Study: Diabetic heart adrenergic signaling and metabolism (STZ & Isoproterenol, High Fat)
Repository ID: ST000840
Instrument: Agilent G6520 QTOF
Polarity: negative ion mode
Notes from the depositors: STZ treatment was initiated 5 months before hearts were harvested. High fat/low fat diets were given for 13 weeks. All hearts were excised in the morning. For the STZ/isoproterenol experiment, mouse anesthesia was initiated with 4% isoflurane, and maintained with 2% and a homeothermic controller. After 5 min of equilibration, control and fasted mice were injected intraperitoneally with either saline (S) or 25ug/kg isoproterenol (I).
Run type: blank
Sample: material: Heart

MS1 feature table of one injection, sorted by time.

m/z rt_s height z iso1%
503.277 1315 7.0e2 - -
177.040 1315 5.9e2 - -
235.922 1316 6.0e2 - -
270.897 1316 5.9e2 - -
489.275 1317 7.4e2 - -
268.905 1318 9.3e2 - -
141.017 1318 6.2e2 - -
198.905 1319 5.7e2 - -
474.845 1320 7.8e2 - -
191.019 1320 7.6e2 - -
435.275 1320 5.7e2 - -
489.281 1321 9.2e2 - -
313.907 1321 7.2e2 - -
379.920 1321 5.9e2 - -
365.891 1322 6.5e2 - -
273.882 1323 1.1e3 - -
197.958 1323 7.3e2 - -
215.914 1323 5.4e2 - -
290.902 1324 7.1e2 - -
188.940 1324 5.7e2 - -
138.940 1325 8.2e2 - -
501.267 1325 5.8e2 - -
338.897 1327 1.2e3 - -
174.058 1328 7.1e2 - -
442.868 1328 6.9e2 - -
439.877 1328 5.9e2 - -
297.822 1329 6.7e2 - -
578.818 1329 6.7e2 - -
456.832 1329 6.1e2 - -
270.896 1330 6.2e2 - -
275.882 1330 5.8e2 - -
313.911 1332 8.5e2 - -
434.298 1332 6.5e2 - -
412.828 1333 7.3e2 - -
136.892 1333 6.2e2 - -
268.900 1334 9.9e2 - -
325.020 1334 7.1e2 - -
463.270 1334 7.0e2 - -
247.049 1335 5.8e2 - -
489.280 1337 8.1e2 - -
365.894 1337 5.9e2 - -
314.906 1338 1.3e3 - -
311.905 1338 1.1e3 - -
176.896 1338 9.6e2 - -
195.907 1338 6.9e2 - -
456.827 1338 6.0e2 - -
332.913 1338 5.5e2 - -
290.906 1339 7.3e2 - -
711.941 1339 7.0e2 - -
137.937 1339 6.1e2 - -
488.287 1340 5.8e2 - -
500.840 1340 5.5e2 - -
318.885 1341 1.1e3 - -
959.968 1341 8.0e2 - -
1040.036 1342 7.6e2 - -
518.849 1342 5.3e2 - -
275.106 1343 5.7e2 - -
380.905 1345 9.4e2 - -
330.918 1345 9.0e2 - -
449.950 1346 1.3e3 - -
449.289 1346 6.6e2 - -
528.928 1347 9.6e2 - -
534.949 1347 6.4e2 - -
425.095 1347 5.5e2 - -
260.919 1348 1.4e3 - -
455.970 1348 7.2e2 - -
196.036 1348 6.7e2 - -
85.030 1348 6.7e2 - -
134.037 1348 6.0e2 - -
87.009 1348 5.9e2 - -
410.091 1348 5.8e2 - -
129.020 1349 1.3e3 - -
417.101 1349 7.9e2 - -
147.029 1349 7.7e2 - -
515.285 1349 6.2e2 - -
358.881 1349 5.4e2 - -
991.953 1349 5.3e2 - -
130.087 1350 5.4e2 - -
447.270 1350 5.3e2 - -
197.958 1353 7.0e2 - -
442.866 1354 5.8e2 - -
330.913 1355 7.7e2 - -
439.872 1355 6.9e2 - -
456.837 1355 6.1e2 - -
268.901 1356 7.9e2 - -
275.109 1356 5.6e2 - -
188.937 1357 6.8e2 - -
365.892 1358 6.8e2 - -
152.987 1359 7.2e2 - -
447.279 1359 6.0e2 - -
691.974 1359 5.7e2 - -
503.278 1360 7.6e2 - -
316.881 1360 5.6e2 - -
366.887 1362 1.3e3 - -
268.901 1363 8.8e2 - -
195.909 1363 6.5e2 - -
275.883 1363 6.2e2 - -
456.828 1363 6.1e2 - -
247.054 1363 5.3e2 - -
379.916 1363 5.3e2 - -
